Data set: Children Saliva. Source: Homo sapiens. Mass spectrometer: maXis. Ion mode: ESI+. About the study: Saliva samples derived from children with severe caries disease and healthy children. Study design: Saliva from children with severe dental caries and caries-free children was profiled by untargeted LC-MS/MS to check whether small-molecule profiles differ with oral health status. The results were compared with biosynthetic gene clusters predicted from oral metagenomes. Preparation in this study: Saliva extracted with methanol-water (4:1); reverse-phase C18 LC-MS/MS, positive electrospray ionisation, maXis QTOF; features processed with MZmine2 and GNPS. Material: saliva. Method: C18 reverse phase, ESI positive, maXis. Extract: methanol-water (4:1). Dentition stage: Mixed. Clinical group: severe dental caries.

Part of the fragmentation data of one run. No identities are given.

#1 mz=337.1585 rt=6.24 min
mass      INTENSITY
-------------------
81.0330   108
97.9681   75
122.1043  91
165.0350  84
178.0386  93
179.0526  138
187.0273  111
197.0601  91
198.0015  91
207.0892  83
239.1304  116
250.0832  77
253.0881  140
254.0110  84
254.0886  82
255.1065  378
269.1078  81
271.0969  183
273.1160  691
277.1829  97
279.1870  81
290.0755  86
291.1225  425
292.1252  92
293.1259  88
293.8026  126
296.1313  428
297.1361  298
300.8659  82
313.0330  94
314.1433  999
315.1484  111
321.2072  108
332.1565  112
335.2141  113
337.1536  130

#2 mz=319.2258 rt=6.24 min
mass      INTENSITY
-------------------
81.0689   277
133.0747  149
163.1543  47
169.1215  230
175.1459  152
177.0493  244
177.8386  191
185.1885  271
197.8717  263
217.8516  111
238.8282  136
249.8803  280
257.1369  166
259.0549  177
272.8523  158
275.1487  227
298.1652  141
302.1260  194
312.9704  42
314.9147  102
314.9547  183
317.1902  269
319.2237  999

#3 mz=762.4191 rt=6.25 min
mass      INTENSITY
-------------------
133.0903  133
232.0985  151
239.1321  129
244.0693  151
278.1021  131
298.1392  129
327.2910  141
371.1723  145
372.2855  175
373.1592  167
375.1813  117
391.1942  187
400.2885  207
401.1369  165
407.2900  147
413.2086  141
433.1623  135
437.9714  135
441.0643  153
444.1350  127
447.2260  145
447.2592  119
462.2751  175
521.0948  139
533.5978  129
535.4767  207
559.3788  999
560.3788  514
572.0771  119
594.1064  115
616.1832  117
634.5748  207
648.2571  159
665.4084  175
681.0836  121
735.6550  129

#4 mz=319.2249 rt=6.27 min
mass      INTENSITY
-------------------
141.9467  75
151.0096  78
182.8634  79
194.9787  70
203.1809  59
208.9123  38
236.8314  25
277.0214  57
279.0997  65
280.1930  67
293.8959  58
294.8879  53
295.8973  72
296.0126  57
296.8777  64
302.2116  64
303.2435  77
317.2153  111
319.2235  999

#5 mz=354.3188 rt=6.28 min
mass      INTENSITY
-------------------
129.0753  172
147.0866  161
153.1212  126
155.1236  158
161.0903  129
168.1193  161
174.9446  60
228.1232  227
236.0858  60
255.1033  158
258.7825  152
265.1434  165
265.2464  145
282.2244  101
291.1158  119
299.3368  241
307.9175  62
311.7486  271
313.1873  126
329.0692  113
331.3013  999
332.1970  83
332.2195  154
332.2990  149
335.2608  122
336.2139  145
337.2870  230
338.3033  129
339.3478  191
352.1635  126
354.3178  565

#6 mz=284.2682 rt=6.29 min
mass      INTENSITY
-------------------
97.1044   356
111.1195  533
125.0958  196
127.0036  331
135.1145  999
143.1115  417
151.1473  380
153.1288  582
155.1817  546
177.1697  882
202.9016  478
205.1904  92
211.0876  723
214.1483  435
218.8638  233
224.2049  423
226.2250  276
227.1482  760
229.0916  429
237.2212  349
247.2192  331
247.2448  331
265.2173  533
265.2523  399
267.2686  993
275.0384  497

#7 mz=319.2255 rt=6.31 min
mass      INTENSITY
-------------------
125.9859  105
189.0353  42
212.8291  107
217.8607  61
259.8522  56
272.9011  88
277.0066  95
277.9999  95
286.8893  104
293.9573  33
297.8954  39
300.8988  102
303.9570  85
309.8126  91
317.2111  96
319.2230  999

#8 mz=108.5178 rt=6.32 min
mass      INTENSITY
-------------------
97.5146   315
97.8987   34
98.5122   999

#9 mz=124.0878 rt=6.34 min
mass      INTENSITY
-------------------
90.9508   155
99.9494   137
107.0631  157
114.9667  172
124.0852  999

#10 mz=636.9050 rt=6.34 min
mass      INTENSITY
-------------------
89.0624   318
133.0848  288
135.0802  250
166.0946  127
177.1077  384
211.1344  223
228.1205  193
235.1302  166
247.2010  211
281.0013  134
284.1516  218
291.2288  200
298.1199  170
307.1071  195
313.2088  145
334.0184  207
335.2087  188
344.8015  182
369.1652  118
371.1612  159
377.2361  238
400.9347  120
427.2266  152
430.2580  173
449.2122  141
507.2855  120
521.2590  161
539.2784  186
560.5552  177
595.3035  209
609.3334  164
626.4086  384
628.3989  161
634.4428  141
634.8694  234
636.9068  999

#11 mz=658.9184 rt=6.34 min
mass      INTENSITY
-------------------
121.0590  294
221.9611  285
228.1191  256
247.2067  432
254.8956  273
283.1557  600
292.2336  311
296.0412  491
315.1887  306
319.2415  290
335.1655  353
349.2108  378
353.2173  432
359.1899  353
361.7354  428
388.7747  269
422.9184  357
432.2040  290
448.8850  315
466.8877  416
507.2495  340
515.2170  260
528.2644  260
540.3032  344
540.8250  252
551.2957  281
553.9996  294
573.9713  353
610.3321  416
614.3516  449
619.9945  281
621.9975  306
651.4083  327
655.0938  378
656.9374  802
658.9189  999

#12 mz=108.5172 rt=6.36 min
mass      INTENSITY
-------------------
87.5081   212
89.5048   129
90.9039   185
97.5132   395
98.5116   999

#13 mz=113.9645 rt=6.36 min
mass      INTENSITY
-------------------
100.9410  34
107.9730  71
113.9648  999

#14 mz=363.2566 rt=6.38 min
mass      INTENSITY
-------------------
85.1029   83
87.0260   96
103.9864  58
104.9985  51
105.0169  41
105.0381  313
113.1265  95
120.0150  34
120.9960  832
121.9988  46
125.1310  40
149.0289  44
157.1016  41
159.0466  92
167.1771  130
168.1785  37
169.1936  38
177.0586  181
195.0782  34
195.1226  92
209.0704  39
211.9540  34
239.2378  48
241.2141  136
255.0472  46
281.1018  60
289.1833  299
340.1599  50
342.2051  36
345.2000  38
345.2435  461
345.3315  51
346.2461  71
347.2655  34
361.2338  80
363.2558  999

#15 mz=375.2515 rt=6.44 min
mass      INTENSITY
-------------------
104.9990  391
115.9584  300
127.0364  293
165.0833  195
205.1066  192
205.9715  181
235.2390  217
241.0856  308
260.1645  329
261.1571  148
268.0286  304
275.9027  145
287.9442  253
289.1307  322
298.0039  279
321.1320  351
336.1660  322
337.9460  166
341.2565  405
347.8188  329
355.2797  51
373.2058  999

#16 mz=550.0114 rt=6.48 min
mass      INTENSITY
-------------------
95.0097   296
115.9601  180
169.0758  240
175.1521  259
205.9886  293
209.1901  249
227.9269  205
233.1127  192
250.9121  249
251.9127  353
264.1202  180
277.2144  217
283.1507  290
284.2626  227
314.1844  309
319.2189  243
357.2076  227
366.2517  306
407.2054  180
410.7609  176
454.2413  268
465.0759  214
467.3832  217
495.2599  173
507.2366  259
525.9911  536
526.9889  999
527.4910  432
527.9881  180
529.1536  246
529.9994  410
530.3766  195
539.0038  457
539.4960  435
540.4996  208
546.3807  227

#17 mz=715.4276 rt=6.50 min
mass      INTENSITY
-------------------
155.1041  41
203.0727  37
214.0935  48
263.2011  68
264.1957  40
312.1699  107
313.1699  42
321.9882  55
331.9066  38
340.0765  54
350.3470  48
352.8967  45
353.1758  42
366.2015  59
367.2972  65
369.1489  36
369.2042  999
370.2116  341
371.1722  51
371.2057  152
372.7735  42
379.2113  35
413.2951  33
423.8188  39
439.1131  53
439.9879  35
478.2323  39
497.8652  33
570.2366  43
576.4377  62
637.0956  40
645.9081  46
675.3415  47
695.1251  34
712.4319  33
712.9308  55

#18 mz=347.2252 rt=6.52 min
mass      INTENSITY
-------------------
99.1151   367
104.0271  248
121.0313  227
135.0495  254
137.9859  145
143.0200  248
172.8625  188
172.9041  50
174.9529  153
175.9098  103
194.9592  124
199.1484  140
200.1658  169
203.1257  172
223.8718  243
239.1198  206
241.2089  180
264.2102  190
273.0075  145
278.8893  127
282.2364  251
291.9753  48
295.0885  108
302.3381  77
305.0214  166
305.1429  66
323.9762  161
345.2304  278
345.2803  307
347.2218  999

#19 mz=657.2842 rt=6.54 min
mass      INTENSITY
-------------------
240.0464  36
268.0419  108
286.0529  279
287.0605  38
454.2418  999
455.2458  244
456.2411  88

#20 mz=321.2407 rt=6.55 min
mass      INTENSITY
-------------------
85.1005   66
85.1194   64
98.9789   68
107.0870  49
133.0544  45
179.1801  48
195.1359  72
200.1640  60
207.1721  12
226.8949  68
233.0209  53
236.1427  108
237.8148  67
247.0985  54
256.1920  49
277.8623  45
295.0374  26
299.1136  44
301.1465  35
319.2190  38
319.2630  62
321.2413  999

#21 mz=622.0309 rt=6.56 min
mass      INTENSITY
-------------------
174.0755  60
177.0893  50
229.9237  55
252.9345  41
259.9851  53
267.9449  42
285.9748  42
289.9374  61
291.9088  48
321.2418  81
322.2417  107
329.2431  42
337.2049  45
339.2599  59
339.2829  42
362.8029  51
369.0144  61
381.2643  46
435.2984  42
455.9888  65
468.2236  40
475.9955  92
477.9982  53
539.9988  156
555.3651  50
559.3713  93
560.3928  71
567.1954  56
574.3191  47
579.9968  44
589.1538  41
601.0273  44
619.4142  66
620.4085  40
620.4551  70
622.0327  999

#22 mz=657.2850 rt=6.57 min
mass      INTENSITY
-------------------
175.1055  55
184.0791  47
187.0163  47
207.0967  81
238.0325  60
239.1195  34
251.0272  79
254.1407  57
256.0496  54
267.2234  64
268.0448  102
269.0461  42
286.0535  326
287.0554  36
291.1990  43
330.1945  49
333.2011  51
377.2671  57
389.0294  70
403.9938  50
413.2641  36
442.7797  45
454.2451  999
455.1764  40
455.2479  175
456.2324  88
459.2607  68
463.1897  42
487.0849  64
488.0909  77
506.3372  53
587.0063  42
615.9313  41
616.3766  42
646.0347  38
655.2782  90

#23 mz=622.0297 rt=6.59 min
mass      INTENSITY
-------------------
151.1470  40
178.0497  45
212.9096  47
217.0723  48
225.9299  42
248.9179  34
267.9442  49
277.2187  45
293.1335  55
303.8297  33
310.9886  40
319.1409  43
320.1085  32
321.2393  762
322.2414  128
323.2176  92
323.3409  43
334.9312  44
337.2317  59
351.2463  43
369.2034  43
391.1747  33
393.9818  51
414.9782  48
435.9802  54
459.0126  31
480.6680  32
539.9968  70
541.0126  44
543.7493  32
552.7541  31
555.7065  50
556.7122  47
613.3785  33
619.4264  46
622.0279  999

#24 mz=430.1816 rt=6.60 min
mass      INTENSITY
-------------------
115.9633  177
136.9555  251
154.9639  180
177.0917  292
211.9682  174
218.1457  279
223.1122  348
225.1043  332
228.9961  217
240.1334  205
252.9338  177
253.1516  320
284.0966  205
314.8434  152
314.9212  164
315.1750  208
336.3222  174
346.1551  208
353.1751  739
354.1964  217
366.2932  279
367.1679  174
369.1994  233
371.1862  999
372.1971  251
373.1603  251
383.1482  214
385.1561  214
388.8553  202
389.1566  248
389.2883  236
390.1537  211
391.1391  332
400.8221  202
405.8689  186
410.2455  180

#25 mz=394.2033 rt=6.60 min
mass      INTENSITY
-------------------
136.0741  209
140.9791  270
153.0401  185
184.0715  485
185.0408  90
187.1333  228
201.2507  69
208.9465  270
221.8739  164
245.9777  159
253.9373  162
264.2677  694
264.9739  196
269.1172  111
275.7994  135
299.0506  146
346.8940  175
349.2693  109
349.9958  196
351.1609  204
352.0493  188
353.1790  244
353.2801  143
354.1750  98
354.7324  61
355.1979  156
364.1939  230
370.1996  146
371.1873  999
372.1985  159
373.0327  93
373.2049  178
375.9308  72
377.3225  252
394.2059  294

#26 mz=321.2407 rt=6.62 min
mass      INTENSITY
-------------------
111.1182  53
153.0510  53
169.1939  46
175.8718  87
225.2196  40
241.8847  33
256.7971  37
269.1317  39
274.2478  44
278.8998  43
279.8020  13
291.1826  28
293.1004  61
293.2244  34
296.0223  61
317.1339  57
319.2466  38
321.2412  999

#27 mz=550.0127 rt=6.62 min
mass      INTENSITY
-------------------
95.0117   414
121.0653  396
178.8999  345
184.1670  239
190.9632  331
207.0161  405
210.1799  230
211.9044  373
216.9993  276
221.1435  253
229.1255  539
229.9227  359
287.1750  285
291.1952  276
305.2458  999
307.2591  819
308.0575  350
311.1396  414
312.9360  221
314.0855  221
322.2480  331
324.2197  226
346.2484  336
429.2537  226
471.9785  529
489.0495  345
504.1830  304
517.1411  350
517.6141  336
524.1913  511
526.9890  774
527.0362  511
527.4992  442
528.4958  295
535.3474  235
542.3253  244

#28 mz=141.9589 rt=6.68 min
mass      INTENSITY
-------------------
97.1150   153
97.9688   999
98.0573   33
110.9576  91
114.9521  135
117.9604  118
131.9714  149
141.9580  97

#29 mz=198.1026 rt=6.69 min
mass      INTENSITY
-------------------
102.9509  221
111.9676  405
113.9654  588
115.9645  398
131.9708  260
145.9642  276
158.0062  374
158.9623  224
174.9686  141
185.9824  999
187.9820  260

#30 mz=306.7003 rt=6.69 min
mass      INTENSITY
-------------------
85.1019   148
113.1294  124
137.0123  113
139.0072  99
142.9597  110
144.9582  357
156.9542  166
162.9672  999
165.9787  129
176.9579  112
180.9802  123
185.9848  134
186.9662  127
187.1414  137
192.9865  99
202.9829  110
203.0183  137
204.9802  958
217.0411  116
221.0873  118
231.0591  180
233.0119  123
233.9878  127
234.9916  263
236.9827  108
239.1092  108
239.1315  120
241.1075  139
250.9990  104
252.9989  120
261.2373  124
265.1220  129
268.9129  116
277.1411  226
289.1463  134
293.1206  164

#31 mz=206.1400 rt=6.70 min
mass      INTENSITY
-------------------
131.9728  302
176.9374  340
184.9657  373
188.1226  999
188.9820  357
191.1252  494
203.9743  121

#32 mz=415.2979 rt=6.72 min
mass      INTENSITY
-------------------
109.0650  548
120.9952  270
159.0458  214
169.2115  274
175.0448  999
177.0922  359
184.0739  463
205.1455  258
231.0844  266
242.1252  230
265.2826  362
271.9902  310
274.9063  189
289.1955  278
314.2036  262
327.2118  157
333.1281  214
343.8628  290
346.2150  234
347.2568  181
352.1432  149
356.2122  48
357.1839  294
373.1508  145
379.1755  242
395.8683  97
396.1795  350
396.3646  157
406.3527  330
413.2302  608

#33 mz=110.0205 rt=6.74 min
mass      INTENSITY
-------------------
89.9390   108
96.0058   173
97.9285   36
98.1241   88
99.9451   71
110.0207  999

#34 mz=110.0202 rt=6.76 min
mass      INTENSITY
-------------------
83.0494   504
99.0103   999
99.9483   358
110.0206  525

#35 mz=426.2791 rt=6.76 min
mass      INTENSITY
-------------------
109.0986  208
114.0907  428
116.0666  177
129.9713  156
195.0052  193
224.9447  127
225.1749  229
229.9485  129
240.0750  138
258.0843  208
266.0826  199
267.1362  72
306.0620  118
306.2513  109
307.0729  91
353.0865  109
358.8017  152
362.2117  116
367.8729  120
370.0859  70
383.0669  193
384.2453  52
385.1147  143
426.2816  999

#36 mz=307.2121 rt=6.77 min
mass      INTENSITY
-------------------
97.0996   265
107.0712  349
121.0107  222
133.9260  253
137.0119  200
139.0184  173
153.0002  151
177.1676  265
187.0978  170
208.8610  185
209.9214  231
221.0950  244
223.9964  197
226.8953  126
238.0822  225
239.1084  194
258.8624  163
266.1780  216
274.9072  250
275.0327  59
286.7963  139
290.2004  389
291.2059  379
305.1616  166
305.2001  173
305.2437  993
307.2155  999

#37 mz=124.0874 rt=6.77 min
mass      INTENSITY
-------------------
83.0474   237
124.0878  999

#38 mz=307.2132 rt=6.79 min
mass      INTENSITY
-------------------
120.9976  81
121.0133  110
123.1159  93
131.9291  113
138.0175  122
149.9414  159
152.9985  102
162.9636  112
171.0111  70
174.9507  90
205.1076  105
212.9088  82
221.1047  104
223.1246  319
228.1504  118
230.0200  165
231.2057  105
239.1165  93
249.1855  82
254.8748  32
269.9772  82
273.2581  101
284.0502  127
284.2301  67
285.8470  122
289.2096  176
289.2852  86
291.2822  95
305.2411  244
305.2696  92
307.2157  999

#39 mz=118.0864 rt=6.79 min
mass      INTENSITY
-------------------
91.0543   165
118.0867  999

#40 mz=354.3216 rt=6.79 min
mass      INTENSITY
-------------------
81.0706   315
83.0826   308
99.0586   185
111.0592  217
123.0777  165
152.0870  263
154.0314  246
163.1161  246
177.1629  237
254.9050  182
262.9195  324
263.0954  175
263.1888  143
263.2208  94
294.1146  279
295.2502  250
295.2802  178
300.1749  175
308.0739  201
311.2618  91
313.1716  285
313.2813  156
314.3026  146
315.1850  272
318.2402  169
331.2145  191
331.3010  999
332.2171  182
332.2951  143
332.3218  295
335.3464  172
337.1551  496
338.3411  256
339.2560  191
352.2816  204
354.3183  911
